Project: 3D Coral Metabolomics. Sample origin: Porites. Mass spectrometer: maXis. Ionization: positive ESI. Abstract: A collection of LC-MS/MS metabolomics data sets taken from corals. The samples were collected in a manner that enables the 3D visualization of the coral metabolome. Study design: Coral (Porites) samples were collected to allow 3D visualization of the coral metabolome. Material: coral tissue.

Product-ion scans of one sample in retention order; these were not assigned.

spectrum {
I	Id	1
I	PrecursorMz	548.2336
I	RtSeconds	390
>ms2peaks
[98.983:16]
[133.106:9]
[149.196:9]
[161.996:10]
[173.023:9]
[173.137:9]
[184.073:15]
[195.089:8]
[216.077:12]
[242.287:13]
[264.271:10]
[268.967:14]
[274.215:9]
[290.819:10]
[327.198:9]
[337.221:8]
[344.193:49]
[345.192:26]
[346.193:100]
[347.196:40]
[362.206:25]
[395.159:10]
[398.171:9]
[430.177:9]
[471.081:8]
[500.189:12]
[518.201:9]
[545.347:8]
}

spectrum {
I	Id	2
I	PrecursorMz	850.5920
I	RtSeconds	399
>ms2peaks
[86.098:4]
[104.107:21]
[116.107:5]
[142.032:5]
[163.057:4]
[175.116:5]
[175.158:5]
[233.078:4]
[313.272:5]
[349.223:5]
[359.211:5]
[393.193:4]
[398.160:4]
[414.256:5]
[445.268:18]
[446.272:6]
[483.366:4]
[488.340:6]
[501.374:4]
[504.344:100]
[504.394:8]
[505.347:35]
[506.356:8]
[516.339:9]
[518.214:5]
[523.299:5]
[595.257:4]
[848.416:4]
}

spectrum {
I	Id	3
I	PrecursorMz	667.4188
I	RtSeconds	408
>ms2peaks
[104.112:10]
[119.043:11]
[152.922:11]
[167.067:27]
[173.091:13]
[188.120:12]
[202.129:10]
[213.126:37]
[214.126:11]
[219.103:18]
[220.108:26]
[259.129:11]
[264.106:11]
[274.153:11]
[287.928:10]
[325.207:10]
[327.150:12]
[327.196:19]
[343.221:18]
[344.353:58]
[345.204:100]
[345.288:10]
[345.358:22]
[346.208:51]
[347.218:20]
[349.126:10]
[349.200:11]
[371.253:10]
}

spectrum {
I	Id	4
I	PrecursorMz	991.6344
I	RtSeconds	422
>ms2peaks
[104.106:4]
[184.073:8]
[341.304:9]
[342.309:5]
[466.334:35]
[467.334:23]
[468.334:5]
[488.311:6]
[524.373:100]
[525.375:35]
[526.373:8]
[527.318:5]
[527.384:7]
[546.348:5]
}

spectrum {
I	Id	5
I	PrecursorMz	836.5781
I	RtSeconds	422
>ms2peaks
[97.101:12]
[104.110:9]
[197.077:9]
[259.171:15]
[287.127:11]
[294.322:14]
[344.190:9]
[404.460:9]
[413.261:13]
[428.263:10]
[445.225:11]
[445.271:26]
[446.286:19]
[447.332:11]
[448.315:13]
[466.332:23]
[470.306:9]
[487.228:17]
[488.310:100]
[489.232:10]
[489.310:27]
[510.291:17]
[511.298:10]
[524.296:10]
[529.241:11]
[548.306:13]
[648.196:9]
[821.497:9]
}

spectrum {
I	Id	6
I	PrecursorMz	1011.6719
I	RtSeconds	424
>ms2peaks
[104.114:5]
[105.121:4]
[208.892:4]
[436.069:4]
[445.300:5]
[464.719:5]
[483.363:4]
[487.279:9]
[488.310:6]
[489.319:8]
[507.362:5]
[524.368:11]
[525.374:9]
[537.385:4]
[546.355:100]
[546.444:7]
[547.357:40]
[547.464:4]
[547.940:5]
[548.295:31]
[549.295:14]
[570.273:5]
[678.245:4]
}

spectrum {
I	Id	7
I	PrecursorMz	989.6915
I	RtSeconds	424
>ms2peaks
[104.109:7]
[106.051:4]
[184.071:7]
[341.303:11]
[342.311:8]
[421.274:4]
[466.329:57]
[467.336:11]
[468.331:4]
[524.371:100]
[525.375:25]
[526.374:10]
[527.331:4]
[546.351:14]
[547.361:4]
}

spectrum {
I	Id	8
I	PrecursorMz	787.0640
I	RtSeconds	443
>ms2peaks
[104.106:15]
[190.102:6]
[205.113:6]
[214.124:7]
[219.097:8]
[221.105:10]
[231.119:7]
[235.072:9]
[269.767:7]
[284.099:7]
[308.054:8]
[329.206:7]
[377.272:7]
[391.327:7]
[397.236:9]
[398.227:8]
[473.306:11]
[525.301:7]
[529.377:10]
[529.871:14]
[532.371:100]
[533.373:45]
[536.518:8]
[542.358:6]
[590.329:6]
[600.350:6]
[665.383:7]
[784.559:8]
}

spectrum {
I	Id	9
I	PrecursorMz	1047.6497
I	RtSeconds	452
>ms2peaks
[399.288:49]
[400.291:11]
[417.298:100]
[418.302:31]
[419.304:5]
[653.343:4]
}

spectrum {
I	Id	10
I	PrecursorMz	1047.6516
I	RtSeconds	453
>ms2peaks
[206.128:11]
[238.130:4]
[251.169:5]
[258.982:4]
[399.287:45]
[399.344:4]
[400.288:19]
[402.315:5]
[412.212:5]
[415.281:5]
[417.180:5]
[417.299:100]
[418.301:29]
[418.365:6]
[419.302:6]
[652.337:5]
[653.337:4]
}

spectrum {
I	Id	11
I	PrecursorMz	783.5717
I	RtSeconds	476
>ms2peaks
[109.068:8]
[143.090:9]
[151.015:8]
[193.161:18]
[194.159:9]
[197.160:9]
[278.810:10]
[289.211:9]
[290.944:8]
[351.168:9]
[384.351:8]
[385.271:19]
[386.273:9]
[403.282:100]
[404.283:36]
[407.266:8]
[411.312:8]
[426.840:8]
[440.329:8]
[445.101:8]
[461.295:15]
[541.502:9]
[551.334:8]
[556.461:8]
[586.487:13]
[587.478:10]
[637.418:13]
[638.418:21]
}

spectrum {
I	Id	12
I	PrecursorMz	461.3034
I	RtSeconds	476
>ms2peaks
[81.077:10]
[119.084:14]
[131.084:15]
[133.064:16]
[135.083:12]
[137.056:14]
[168.081:16]
[177.124:10]
[183.988:15]
[185.098:22]
[190.105:17]
[193.101:13]
[196.126:17]
[198.032:12]
[198.867:11]
[204.911:12]
[206.113:13]
[215.146:13]
[248.972:14]
[293.180:12]
[325.275:13]
[383.303:12]
[386.263:13]
[397.775:11]
[398.278:16]
[424.674:13]
[443.333:15]
[461.299:100]
}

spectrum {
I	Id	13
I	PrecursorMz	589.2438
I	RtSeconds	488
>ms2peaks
[120.990:7]
[138.075:6]
[175.122:7]
[177.087:7]
[207.108:6]
[273.130:7]
[277.097:6]
[291.233:7]
[331.269:7]
[335.220:10]
[337.105:6]
[351.239:7]
[447.210:9]
[471.214:14]
[473.245:7]
[473.284:6]
[474.214:6]
[483.221:9]
[486.235:11]
[512.226:8]
[529.230:24]
[530.226:16]
[531.237:8]
[533.257:11]
[545.255:6]
[557.208:15]
[579.953:10]
[589.245:100]
}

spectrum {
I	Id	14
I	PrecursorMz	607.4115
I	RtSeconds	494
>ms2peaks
[82.942:3]
[164.074:3]
[167.867:2]
[168.045:2]
[185.090:2]
[193.090:3]
[197.136:2]
[245.151:3]
[253.218:2]
[271.114:3]
[282.149:2]
[288.924:2]
[295.175:2]
[311.258:2]
[313.173:3]
[337.100:3]
[364.126:2]
[389.266:3]
[435.413:2]
[457.257:2]
[461.298:4]
[464.323:2]
[501.352:2]
[515.351:8]
[515.439:2]
[536.017:2]
[605.461:3]
[607.412:100]
}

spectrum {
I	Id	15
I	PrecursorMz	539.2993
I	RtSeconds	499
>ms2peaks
[137.022:2]
[144.103:2]
[166.987:2]
[168.042:2]
[179.098:2]
[188.017:2]
[195.076:2]
[200.865:2]
[252.062:3]
[257.159:2]
[267.111:3]
[295.175:2]
[299.310:3]
[360.120:2]
[389.176:2]
[395.187:2]
[395.281:2]
[396.832:2]
[407.260:3]
[419.248:2]
[481.314:2]
[497.284:4]
[507.209:2]
[521.284:5]
[522.297:3]
[536.272:6]
[537.276:2]
[539.299:100]
}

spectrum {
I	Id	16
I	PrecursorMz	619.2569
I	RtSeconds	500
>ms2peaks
[65.902:8]
[140.074:9]
[142.969:9]
[180.110:8]
[181.053:9]
[199.033:8]
[213.046:9]
[233.029:9]
[239.135:8]
[327.244:8]
[419.248:9]
[464.002:9]
[483.224:8]
[497.280:12]
[499.236:10]
[501.234:9]
[513.205:9]
[515.235:16]
[527.210:16]
[533.259:12]
[546.229:11]
[559.224:12]
[560.237:10]
[563.354:11]
[564.373:8]
[587.223:32]
[588.229:10]
[619.256:100]
}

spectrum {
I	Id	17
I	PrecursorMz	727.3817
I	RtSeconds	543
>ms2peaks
[87.045:11]
[162.907:18]
[163.154:14]
[180.919:15]
[190.074:15]
[191.219:15]
[217.924:13]
[252.055:13]
[260.812:20]
[289.928:14]
[337.105:100]
[337.257:15]
[338.120:27]
[339.125:14]
[344.812:14]
[346.886:18]
[396.245:15]
[411.307:11]
[413.269:13]
[417.283:12]
[447.200:14]
[475.175:13]
[475.292:16]
[539.279:13]
[566.725:12]
[594.272:12]
[671.492:13]
[686.420:12]
}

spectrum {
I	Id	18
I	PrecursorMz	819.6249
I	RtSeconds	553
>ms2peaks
[91.065:4]
[388.812:4]
[399.328:8]
[418.858:4]
[421.308:44]
[422.309:18]
[423.329:8]
[428.728:4]
[439.318:100]
[439.389:9]
[440.322:30]
[441.326:7]
[444.084:4]
[462.334:9]
[466.529:4]
[598.425:5]
}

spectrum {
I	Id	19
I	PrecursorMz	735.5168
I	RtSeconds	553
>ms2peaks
[147.138:7]
[202.894:8]
[219.060:6]
[233.024:9]
[242.203:8]
[264.152:6]
[268.844:8]
[300.834:7]
[302.811:9]
[305.218:7]
[309.141:6]
[310.313:7]
[311.308:7]
[337.100:8]
[371.159:6]
[405.226:7]
[443.092:9]
[451.192:7]
[457.118:9]
[466.546:11]
[467.530:7]
[469.561:7]
[482.969:6]
[537.350:6]
[557.261:7]
[605.335:7]
[733.532:8]
[735.514:100]
}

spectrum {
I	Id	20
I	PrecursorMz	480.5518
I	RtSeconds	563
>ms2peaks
[90.975:6]
[101.020:8]
[119.984:11]
[121.064:11]
[127.073:9]
[155.009:10]
[162.999:7]
[164.923:7]
[176.009:8]
[184.074:9]
[184.895:15]
[185.891:6]
[194.033:7]
[197.018:12]
[212.043:10]
[219.003:11]
[231.040:8]
[242.286:18]
[242.844:9]
[256.054:9]
[270.306:8]
[291.118:10]
[337.106:13]
[338.109:6]
[343.231:8]
[434.157:10]
[463.399:7]
[480.550:100]
}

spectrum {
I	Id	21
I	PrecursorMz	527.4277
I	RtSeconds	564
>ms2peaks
[89.059:11]
[106.048:14]
[107.086:13]
[120.988:10]
[123.047:12]
[141.069:8]
[151.021:12]
[155.011:8]
[182.892:8]
[184.893:9]
[203.066:12]
[216.926:12]
[217.078:9]
[227.051:8]
[233.117:8]
[249.264:9]
[340.075:8]
[355.315:9]
[357.714:10]
[357.864:9]
[361.154:8]
[381.042:9]
[385.233:8]
[385.291:9]
[450.237:9]
[480.534:9]
[511.273:9]
[527.430:100]
}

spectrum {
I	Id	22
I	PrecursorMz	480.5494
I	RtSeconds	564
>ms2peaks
[80.946:8]
[82.944:8]
[99.046:6]
[104.106:6]
[131.084:8]
[158.964:7]
[184.890:11]
[185.886:6]
[202.998:9]
[203.063:10]
[224.160:7]
[275.102:7]
[295.154:6]
[324.942:8]
[330.726:8]
[337.104:13]
[360.018:8]
[362.024:6]
[365.143:7]
[366.733:8]
[367.171:6]
[393.880:6]
[394.156:7]
[396.353:6]
[405.367:7]
[422.216:7]
[453.287:9]
[480.551:100]
}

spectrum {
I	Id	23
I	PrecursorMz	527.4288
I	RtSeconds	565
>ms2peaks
[96.923:12]
[104.013:9]
[121.108:14]
[123.120:12]
[140.087:10]
[144.098:10]
[164.926:11]
[177.087:10]
[179.151:10]
[180.158:10]
[184.890:9]
[199.998:10]
[223.096:9]
[239.088:8]
[293.205:9]
[315.191:9]
[329.177:10]
[337.112:9]
[341.135:9]
[350.301:10]
[355.353:9]
[371.169:8]
[400.070:9]
[411.316:9]
[489.227:9]
[525.294:9]
[525.479:10]
[527.427:100]
}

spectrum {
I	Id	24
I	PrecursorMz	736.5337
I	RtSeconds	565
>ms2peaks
[165.061:12]
[183.070:13]
[184.072:11]
[198.867:13]
[202.947:12]
[212.040:11]
[214.173:10]
[217.124:12]
[233.032:12]
[242.840:11]
[309.287:12]
[320.230:11]
[323.218:12]
[337.104:10]
[356.065:11]
[367.182:9]
[413.254:9]
[419.199:10]
[455.236:11]
[467.193:11]
[511.302:9]
[589.437:9]
[618.546:10]
[671.216:13]
[693.941:13]
[719.528:9]
[734.898:12]
[736.531:100]
}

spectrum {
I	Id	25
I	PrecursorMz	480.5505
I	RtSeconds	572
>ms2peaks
[95.088:6]
[104.112:5]
[121.078:5]
[139.086:5]
[140.068:4]
[154.028:5]
[155.004:4]
[157.105:4]
[169.028:4]
[184.893:5]
[204.903:5]
[209.078:5]
[220.066:4]
[224.015:4]
[228.267:5]
[242.273:4]
[254.047:4]
[256.290:7]
[257.267:4]
[270.316:7]
[284.180:6]
[284.300:4]
[292.109:4]
[337.107:7]
[339.090:4]
[339.164:4]
[441.323:4]
[480.550:100]
}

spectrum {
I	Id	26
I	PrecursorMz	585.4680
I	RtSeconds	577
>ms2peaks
[129.066:11]
[135.002:12]
[147.017:11]
[147.125:13]
[168.065:14]
[180.905:11]
[184.887:12]
[221.158:13]
[237.165:11]
[243.138:14]
[244.146:14]
[256.824:11]
[265.202:11]
[300.798:13]
[304.179:14]
[313.088:11]
[313.263:14]
[315.149:15]
[327.218:13]
[328.175:12]
[365.333:16]
[373.843:12]
[385.318:18]
[397.307:15]
[410.023:12]
[459.278:14]
[566.522:16]
[585.469:100]
}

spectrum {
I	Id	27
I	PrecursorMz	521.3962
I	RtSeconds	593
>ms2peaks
[104.006:15]
[135.074:13]
[137.021:11]
[147.009:11]
[160.046:11]
[166.102:9]
[179.074:11]
[184.889:10]
[189.024:10]
[200.859:11]
[216.929:11]
[226.126:9]
[244.215:9]
[258.816:12]
[259.199:11]
[300.919:9]
[313.074:13]
[318.283:10]
[359.268:10]
[368.784:13]
[405.423:9]
[406.320:12]
[428.727:12]
[444.422:9]
[518.574:10]
[519.314:10]
[519.567:10]
[521.395:100]
}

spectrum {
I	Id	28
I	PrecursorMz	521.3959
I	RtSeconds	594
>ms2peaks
[53.986:10]
[74.096:11]
[90.989:11]
[113.058:14]
[117.032:12]
[124.048:13]
[144.997:12]
[147.012:12]
[153.153:13]
[184.884:11]
[191.029:14]
[222.123:13]
[230.104:13]
[242.116:14]
[256.270:13]
[259.129:11]
[262.226:16]
[263.159:12]
[294.011:11]
[311.167:11]
[331.120:11]
[331.232:10]
[337.952:13]
[340.782:14]
[341.326:11]
[426.313:11]
[487.320:10]
[521.397:100]
}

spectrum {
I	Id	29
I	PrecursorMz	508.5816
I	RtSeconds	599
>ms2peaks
[89.061:15]
[142.948:12]
[145.934:16]
[157.002:14]
[164.921:10]
[167.082:14]
[173.141:16]
[174.024:12]
[179.156:16]
[184.072:11]
[184.126:12]
[184.889:20]
[193.118:15]
[194.111:13]
[207.120:12]
[230.143:11]
[255.053:12]
[292.241:11]
[300.803:14]
[307.855:12]
[338.976:10]
[339.119:11]
[357.188:15]
[364.931:14]
[372.128:12]
[455.245:10]
[506.318:11]
[508.585:100]
}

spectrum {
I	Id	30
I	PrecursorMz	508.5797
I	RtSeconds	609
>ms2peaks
[80.950:7]
[104.010:5]
[104.108:6]
[123.043:6]
[125.024:6]
[138.908:5]
[140.899:6]
[148.914:7]
[169.035:5]
[173.879:6]
[198.861:5]
[203.105:5]
[229.103:5]
[244.842:7]
[244.929:7]
[253.135:5]
[253.224:5]
[254.820:5]
[259.045:5]
[270.316:6]
[281.851:7]
[318.791:6]
[349.244:5]
[363.272:7]
[370.170:6]
[446.271:6]
[506.438:6]
[508.581:100]
}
